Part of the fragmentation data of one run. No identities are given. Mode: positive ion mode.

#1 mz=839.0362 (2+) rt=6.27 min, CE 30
151.1486   4
155.0705   12
161.1325   3
163.1476   4
173.0812   3
175.0966   6
177.1123   26
184.0735   23
195.1224   4
226.9353   6
239.1494   5
243.1227   5
283.1750   6
287.1494   5
307.2632   100
307.3090   3
308.2665   16
309.2782   45
310.2821   16
323.2960   9
324.2975   4
331.1732   3
351.2901   5
375.2009   5
419.2259   3
1638.9872   10
1640.0085   4

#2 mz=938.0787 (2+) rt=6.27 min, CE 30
177.1113   16
305.1557   10
307.2630   100
308.2660   14
309.2757   11
349.1839   14
393.2072   19
437.2337   25
481.2622   31
525.2896   32
569.3133   31
613.3403   24
655.4408   12
657.3606   17
743.4874   11
787.5210   14
831.5440   10
853.5086   15
1287.7087   11
1375.7551   11
1505.9055   12
1549.9395   18
1551.0081   15
1551.8707   94
1552.8750   55
1593.9673   23
1595.0101   13
1595.8984   26
1596.8914   13
1637.9834   18
1639.0123   16
1682.0306   24
1683.0244   14
1726.0532   11
1727.0591   12
1829.0997   14

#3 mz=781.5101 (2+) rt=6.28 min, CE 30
151.0969   3
151.1483   4
155.0695   8
157.0862   4
161.1326   4
163.1480   3
175.0966   5
177.1119   26
181.0858   3
195.1225   6
199.0959   5
221.1384   4
239.1488   8
243.1227   5
245.2262   5
263.2370   3
283.1746   6
287.1486   7
289.2526   5
307.2630   100
308.2666   12
309.2793   9
327.2004   5
331.1742   4
333.2798   4
375.1998   4

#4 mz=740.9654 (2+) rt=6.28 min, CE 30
177.1117   4
217.1035   3
261.1307   4
305.1565   4
306.2790   100
307.2668   16
308.2636   7
309.2785   31
310.2815   4
337.2738   4
349.1812   4
393.2104   6
433.2293   4
437.2361   9
438.2389   3
481.2610   10
525.2887   5
1155.6359   18
1156.6371   31
1157.6418   14
1198.7385   3
1199.6677   12
1200.6636   24
1201.6700   8
1242.7603   8
1286.7922   8
1330.8180   6
1331.8132   3
1462.9020   8

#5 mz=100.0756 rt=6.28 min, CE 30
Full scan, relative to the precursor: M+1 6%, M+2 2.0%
59.0604   3
100.0756   100

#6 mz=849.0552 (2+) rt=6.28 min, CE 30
155.0703   9
175.0963   8
177.1121   34
184.0727   12
186.0578   13
239.1490   6
245.2265   5
282.2795   5
283.1752   6
283.2823   5
287.1487   5
289.2525   6
305.1559   5
307.2631   100
308.2663   42
309.2775   49
310.2782   9
393.2110   6
437.2352   8
481.2611   10
525.2874   10
569.3119   5
650.6325   6
667.6423   8
668.6458   26
764.4519   7
764.9510   6
1373.8162   6
1375.7634   39
1417.8749   7
1419.7910   16
1461.8855   6
1505.9072   7
1549.9321   7
1652.0406   8
1652.9996   5

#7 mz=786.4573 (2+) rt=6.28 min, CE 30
184.0732   100
307.2627   6
786.4648   61
1549.9442   4

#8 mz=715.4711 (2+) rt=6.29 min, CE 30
149.1326   3
151.0967   5
151.1480   3
155.0699   10
157.0854   4
163.1479   4
175.0966   6
177.1118   29
195.1225   6
199.0970   5
221.1378   7
239.1490   9
243.1231   9
245.2263   6
263.2367   7
265.2536   4
282.2795   6
283.1761   8
287.1484   8
289.2529   5
306.2796   31
307.2630   100
307.3086   3
308.2659   18
309.2779   5
313.2725   3
327.2006   5
331.1750   6
333.2791   3
339.2907   11
341.3060   3
371.2273   3
375.2010   4
415.2544   3
715.4659   19

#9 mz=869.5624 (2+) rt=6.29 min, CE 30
155.0700   7
175.0965   5
177.1120   27
195.1220   4
199.0968   5
221.1386   4
239.1491   6
243.1223   3
283.1750   6
287.1492   4
289.2521   5
307.2629   100
308.2660   12
309.2782   10
327.2002   5
331.1745   3
333.2794   3
351.2882   4
371.2276   3
786.4662   3
787.4693   7

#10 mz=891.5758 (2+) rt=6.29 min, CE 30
155.0705   6
157.0852   3
175.0962   6
177.1119   24
195.1212   4
221.1381   5
239.1483   5
245.2258   3
283.1747   6
287.1483   3
289.2534   5
307.2628   100
308.2666   14
309.2781   4
327.2018   5
331.1775   4
351.2895   4
371.2267   3
808.4722   4
808.9792   4
809.4808   10
809.9807   6

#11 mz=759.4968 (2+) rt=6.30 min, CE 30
151.1489   4
155.0700   8
163.1483   3
175.0959   6
177.1119   30
184.0731   44
195.1232   6
199.0967   6
221.1376   4
239.1493   9
243.1233   7
245.2276   4
263.2372   4
283.1754   8
287.1503   5
307.2630   100
307.3086   3
308.2666   13
313.2734   19
314.2781   5
327.2024   5
331.1761   4
339.2906   6
351.2895   4
375.2041   4
415.2540   3

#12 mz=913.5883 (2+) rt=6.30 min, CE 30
155.0702   7
163.1482   4
175.0970   7
177.1118   25
199.0962   4
221.1384   6
239.1491   4
245.2264   3
283.1747   7
289.2520   4
307.2629   100
308.2665   13
309.2788   17
310.2817   3
327.2012   3
351.2900   5
830.4935   6
830.9910   3
831.4952   17
832.0012   5

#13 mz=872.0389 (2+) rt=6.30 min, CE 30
177.1117   11
261.1311   8
305.1573   10
307.2631   82
308.2659   14
309.2781   15
349.1827   14
393.2092   16
437.2349   19
481.2613   24
525.2881   27
569.3142   22
611.4160   9
613.3411   13
692.6536   10
699.4685   9
743.4944   9
787.5071   10
831.5400   8
1199.6500   9
1243.6915   10
1331.7415   8
1417.8700   12
1418.8779   9
1419.7938   100
1420.7894   47
1461.8884   17
1462.8867   10
1463.8192   34
1464.8177   16
1505.9153   17
1506.9147   11
1549.9377   20
1550.9399   11
1593.9800   14
1594.9631   8

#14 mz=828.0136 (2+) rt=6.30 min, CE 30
165.1135   15
177.1118   10
261.1305   8
305.1562   9
307.2630   70
308.2664   13
309.2780   18
349.1832   11
393.2086   15
437.2350   17
481.2608   22
525.2878   24
567.3890   7
569.3132   16
613.3409   9
699.4667   9
743.4890   8
1111.5896   8
1155.6338   9
1199.6517   9
1243.6914   7
1329.7935   8
1331.7393   100
1332.7416   47
1373.8396   14
1374.8500   9
1375.7659   38
1376.7665   20
1417.8700   21
1418.8488   10
1461.8944   17
1462.8903   9
1505.9117   14
1506.9094   7
1637.9873   11
1638.9880   7

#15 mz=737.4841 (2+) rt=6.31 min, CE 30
151.0971   4
155.0706   10
161.1334   3
163.1489   4
175.0967   5
177.1119   26
195.1227   6
199.0976   4
221.1390   3
226.9387   4
239.1491   7
243.1226   6
245.2275   5
263.2385   4
283.1744   7
287.1490   7
289.2540   4
307.2629   100
307.3084   3
308.2660   14
309.2778   12
327.2017   4
331.1772   5
371.2288   3
375.2029   4

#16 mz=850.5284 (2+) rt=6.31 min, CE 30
261.1307   9
305.1572   14
307.2629   80
308.2658   15
309.2788   8
349.1833   13
393.2085   17
437.2355   22
481.2619   26
525.2875   28
569.3137   19
613.3414   10
699.4714   7
743.4946   8
787.5175   7
873.4631   7
1199.6576   9
1243.6846   9
1287.7217   8
1329.8148   8
1373.8333   9
1374.8722   8
1375.7678   100
1376.7640   60
1377.7620   20
1417.8694   15
1418.8636   9
1419.8015   36
1420.7900   24
1421.7878   8
1461.8962   16
1462.8926   14
1505.9180   16
1506.9203   13
1549.9409   11
1550.9609   8

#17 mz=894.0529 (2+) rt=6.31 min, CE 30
177.1113   11
261.1305   8
305.1559   10
307.2629   91
308.2664   18
309.2773   10
349.1830   18
393.2084   17
437.2355   17
481.2610   29
525.2875   32
569.3128   23
611.4106   10
613.3417   15
655.4369   10
699.4667   10
743.4927   10
831.5556   9
1243.6998   8
1287.7185   10
1375.7666   9
1417.8618   9
1461.8838   12
1462.9026   10
1463.8185   100
1464.8174   58
1505.9188   15
1506.9287   12
1507.8423   33
1508.8452   22
1549.9419   20
1550.9467   14
1593.9678   21
1594.9789   14
1638.0098   12
1741.0643   10

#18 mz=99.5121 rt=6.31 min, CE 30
58.0290   100
59.9950   41
69.0334   91
83.0857   87

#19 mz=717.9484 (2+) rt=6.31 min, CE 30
177.1120   7
184.0732   22
195.0028   10
217.1031   8
261.1316   9
263.2373   6
282.2792   24
283.2842   10
305.1573   9
306.2791   47
307.2676   47
308.2971   34
313.2726   9
314.2752   7
349.1832   8
393.2080   15
437.2366   19
481.2608   17
525.2897   9
567.3875   6
577.5172   19
785.4132   6
1023.5488   7
1111.6082   100
1112.6116   44
1153.7074   7
1155.6328   76
1156.6343   32
1197.7258   12
1198.7350   8
1241.7687   16
1242.7399   7
1285.7893   12
1286.7902   8
1417.8654   28
1418.8605   16

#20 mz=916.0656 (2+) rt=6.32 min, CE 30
177.1118   13
305.1573   8
307.2630   86
308.2663   19
309.2783   21
349.1825   14
393.2103   16
437.2349   19
481.2607   24
525.2872   28
569.3154   21
613.3416   14
655.4442   10
699.4662   10
743.4977   10
787.5200   8
831.5073   16
1287.7139   9
1331.7465   8
1375.7673   11
1419.7874   8
1461.8875   8
1505.9142   14
1506.8983   8
1507.8442   100
1508.8438   51
1549.9292   15
1550.9750   10
1551.8689   28
1552.8738   16
1593.9714   18
1594.9766   11
1638.0050   14
1639.0188   11
1682.0414   12
1785.1168   11

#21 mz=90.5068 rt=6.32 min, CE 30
44.0495   100

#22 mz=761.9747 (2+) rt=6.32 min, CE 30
177.1124   4
184.0731   100
185.0767   10
261.1307   6
305.1555   6
307.2627   46
308.2662   8
309.2765   4
349.1821   5
393.2101   8
437.2357   15
457.2328   9
481.2627   15
495.2640   4
523.3638   4
525.2872   10
551.3278   8
569.3162   5
607.3886   5
785.4140   4
1023.5545   4
1067.5735   5
1155.6398   4
1199.6593   71
1200.6610   33
1241.7645   7
1243.6868   41
1244.6868   17
1285.7740   8
1286.7905   5
1329.8094   10
1330.8127   8
1373.8380   8
1374.8463   5
1505.9220   11
1506.9294   6

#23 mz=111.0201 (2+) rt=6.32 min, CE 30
69.9936   6
78.9989   41
79.9966   4
83.9967   14
88.0042   25
90.5068   100
91.0089   6
91.5046   8
97.9996   3
99.5121   56
100.0139   4
100.5099   5
111.0201   70
115.9639   11
131.5333   5
133.9744   6
138.9801   7

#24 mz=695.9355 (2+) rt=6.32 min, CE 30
217.1049   6
245.2264   6
261.1305   8
262.2526   11
263.2363   5
280.2638   12
298.2732   7
305.1563   6
307.2631   49
308.2657   11
309.2787   39
311.2957   8
349.1832   6
393.2087   11
437.2358   16
479.3339   6
481.2626   16
525.2885   8
552.3312   6
660.6284   9
678.6391   25
785.4088   6
935.5062   6
979.5320   6
1067.5829   100
1068.5839   35
1109.6829   7
1111.6086   79
1112.6096   31
1153.7106   9
1154.7126   6
1197.7354   14
1241.7667   13
1242.7626   6
1373.8469   27
1374.8412   18

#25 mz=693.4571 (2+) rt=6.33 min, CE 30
147.1175   5
155.0701   13
157.0864   4
161.1331   6
175.0967   7
175.1481   4
177.1119   28
195.1229   8
199.0964   9
239.1495   6
243.1219   8
245.2270   7
263.2380   5
282.2791   48
283.1773   7
283.2833   23
287.1497   7
307.2631   100
308.2656   14
309.2791   10
313.2761   5
327.2012   4
331.1767   5
353.2661   28
363.2872   5
375.2025   6
419.2292   4
552.5270   6
601.5172   14

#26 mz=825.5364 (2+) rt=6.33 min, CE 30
151.1478   3
155.0707   7
157.0862   4
175.0966   6
177.1121   26
184.0732   40
185.0766   5
195.1230   5
199.0968   4
221.1383   4
239.1487   8
243.1220   4
245.2254   4
283.1756   6
287.1486   3
289.2525   5
307.2630   100
307.3091   3
308.2669   14
309.2791   8
331.1747   4
351.2890   4

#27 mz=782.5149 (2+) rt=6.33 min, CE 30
151.1489   3
155.0701   9
157.0859   4
161.1327   3
175.0965   7
177.1118   28
184.0733   15
195.1227   5
199.0964   4
221.1384   6
239.1498   10
243.1224   5
245.2275   4
264.2691   9
283.1752   5
287.1493   5
289.2521   4
307.2630   100
308.2669   38
309.2781   41
310.2823   6
327.2025   5
331.1742   5
415.2536   5
419.2254   3
1519.9318   3

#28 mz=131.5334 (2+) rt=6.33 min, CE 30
69.9936   3
78.9989   11
86.0964   41
88.0042   11
90.5069   73
91.0088   5
91.5046   8
99.5121   53
100.0140   3
100.5099   6
111.0201   100
111.5218   8
112.0177   12
131.5334   13
138.9800   3

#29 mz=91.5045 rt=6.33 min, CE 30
45.1020   100
48.9886   88
55.2289   75
77.5554   76
84.3870   89

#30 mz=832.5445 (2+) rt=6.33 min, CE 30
151.0967   4
155.0704   10
163.1477   5
175.0963   8
177.1120   31
184.0733   100
195.1220   5
199.0949   6
221.0844   8
221.1377   4
226.9318   7
239.0940   6
239.1490   5
243.1220   5
264.2683   5
281.0522   6
282.2790   17
283.1754   7
287.1483   4
289.2521   7
299.0615   9
300.2896   8
307.2630   92
308.2673   14
309.2752   9
321.2799   5
341.0177   6
351.2871   5
355.0699   29
415.0340   4
634.6164   11
650.6396   4
651.6530   24
652.6264   59
1639.9941   7
1641.0123   8

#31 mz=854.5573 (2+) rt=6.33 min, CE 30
155.0704   8
157.0858   4
163.1476   3
167.1421   3
175.0963   5
177.1117   32
184.0730   10
195.1232   6
199.0961   5
221.1383   5
239.1492   6
243.1217   6
245.2263   3
263.2366   5
283.1749   7
289.2522   9
305.2485   4
307.2628   100
308.2659   13
309.2786   12
321.2791   7
327.2016   4
331.1766   4
335.2936   4
351.2884   4
772.4640   4
1685.0607   5

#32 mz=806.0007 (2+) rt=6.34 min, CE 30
177.1118   8
184.0732   16
261.1313   7
305.1557   9
307.2631   68
308.2662   12
309.2784   10
349.1838   11
393.2083   12
437.2349   19
481.2617   23
525.2862   16
569.3107   13
611.4180   7
743.4915   9
785.4077   6
787.5213   6
873.4631   7
917.4845   7
1111.6229   7
1155.6431   7
1199.6642   6
1285.7981   9
1287.7117   100
1288.7161   48
1329.8127   11
1331.7411   46
1332.7423   21
1373.8356   16
1374.8434   8
1417.8683   18
1418.8585   10
1461.8972   11
1462.8873   7
1593.9645   11
1594.9657   8

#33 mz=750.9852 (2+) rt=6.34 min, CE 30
151.1483   5
155.0704   17
163.1486   5
173.0802   4
175.0964   5
175.1479   4
177.1120   25
184.0733   14
195.1225   7
199.0965   6
226.9324   6
239.1490   9
243.1252   5
245.2270   4
263.2374   4
283.1742   7
287.1495   6
307.2630   100
308.2670   14
309.2787   59
310.2815   10
323.2955   15
324.2968   4
331.1726   4
371.2274   5
419.2230   4
495.2654   13
496.2708   6
551.3278   22
552.3314   9
607.3928   13
608.3958   7
1199.6494   4
1461.8810   9
1462.8943   8
1477.9084   5

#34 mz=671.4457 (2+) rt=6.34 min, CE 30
147.1165   7
149.1331   10
151.0963   5
155.0703   13
163.1481   8
175.0967   6
177.1120   30
195.1221   8
199.0966   9
239.1493   6
243.1218   15
245.2268   12
252.2681   8
263.2368   8
264.2684   39
265.2517   11
282.2792   90
283.1754   5
283.2838   29
287.1488   13
300.2895   42
301.2941   9
307.2632   100
308.2660   18
309.2763   5
318.3002   8
327.2036   6
331.1770   6
370.3717   6
375.2000   5
495.2628   5
634.6137   21
635.6176   23
652.6248   68
653.6274   78
671.4388   75

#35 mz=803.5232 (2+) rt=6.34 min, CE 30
155.0702   7
161.1325   4
175.0966   5
177.1119   23
184.0731   10
195.1229   5
221.1384   4
239.1478   7
243.1223   3
245.2268   4
263.2369   3
264.2685   7
282.2790   13
283.1745   7
283.2830   4
287.1486   4
289.2523   4
300.2893   13
307.2630   100
308.2657   15
309.2794   6
318.3001   7
327.2028   3
331.1747   4
341.3038   4
351.2893   3
375.2023   3
604.5989   5
605.6017   3
622.6124   44
623.6157   30
640.6230   4

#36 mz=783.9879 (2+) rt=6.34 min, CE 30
177.1121   6
184.0731   18
217.1047   4
261.1306   8
305.1569   9
307.2632   56
308.2672   8
309.2781   17
349.1837   10
393.2101   9
437.2341   17
481.2614   19
525.2864   14
567.3875   7
569.3154   9
611.4136   5
743.4908   7
917.4957   7
1067.5760   6
1111.6157   7
1155.6328   6
1199.6577   6
1243.6875   100
1244.6906   40
1285.7690   9
1286.7877   5
1287.7134   51
1288.7186   25
1329.8038   11
1330.8254   8
1373.8387   14
1374.8461   9
1417.8739   12
1418.8604   7
1549.9446   13
1550.9471   9

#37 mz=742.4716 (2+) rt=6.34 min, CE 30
155.0707   7
161.1328   4
162.4369   4
163.1478   5
165.1642   4
177.1114   15
184.0735   12
245.2250   4
263.2350   5
289.2521   4
306.2792   100
307.2599   78
308.2961   78
309.2780   15
310.2821   7
311.2903   5
337.2731   7
339.2877   9
1157.6508   5
1158.6471   6
1159.6704   5
1202.6556   4
1461.8929   79
1462.8928   44
1463.8958   7

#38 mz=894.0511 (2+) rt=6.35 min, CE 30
177.1109   12
231.1237   8
305.1559   11
307.2629   76
308.2663   15
309.2779   15
349.1825   11
393.2087   13
437.2354   18
481.2628   20
525.2870   25
569.3143   22
613.3405   13
655.4452   11
699.4687   16
743.4890   16
787.5184   12
809.4849   8
831.5436   8
1331.7406   13
1375.7657   8
1417.8849   9
1461.8961   10
1463.8181   100
1464.8174   53
1505.9131   14
1506.9304   9
1507.8474   32
1508.8390   19
1549.9385   16
1550.9315   11
1593.9685   18
1594.9463   9
1638.0031   11
1741.0746   12
1742.0280   9

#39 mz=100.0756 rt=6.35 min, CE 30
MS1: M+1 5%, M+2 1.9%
59.0604   3
100.0756   100

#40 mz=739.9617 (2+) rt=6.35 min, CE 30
177.1117   6
217.1044   6
245.2258   5
261.1316   8
305.1580   8
306.2791   75
307.2630   59
308.2644   10
309.2789   18
310.2800   5
349.1836   7
393.2085   13
433.2345   10
437.2336   17
481.2629   16
523.3608   7
525.2869   10
699.4628   5
873.4677   5
979.5296   6
1023.5581   8
1067.5710   7
1111.6063   5
1155.6348   100
1156.6355   40
1197.7350   8
1199.6622   63
1200.6603   30
1241.7574   11
1242.7609   7
1285.7870   14
1286.7926   6
1329.8110   14
1330.8164   5
1461.8875   19
1462.9034   11

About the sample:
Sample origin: Lacticaseibacillus casei
Mass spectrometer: Thermo Orbitrap Exploris 120
Method: positive ion mode, reversed phase
Dose: 1.5 mM
Treatment: hydrogen peroxide oxidative stress
Genotype: evolved strain
Material: bacterial cells
Time: 2 hours
Medium: MRS
Project: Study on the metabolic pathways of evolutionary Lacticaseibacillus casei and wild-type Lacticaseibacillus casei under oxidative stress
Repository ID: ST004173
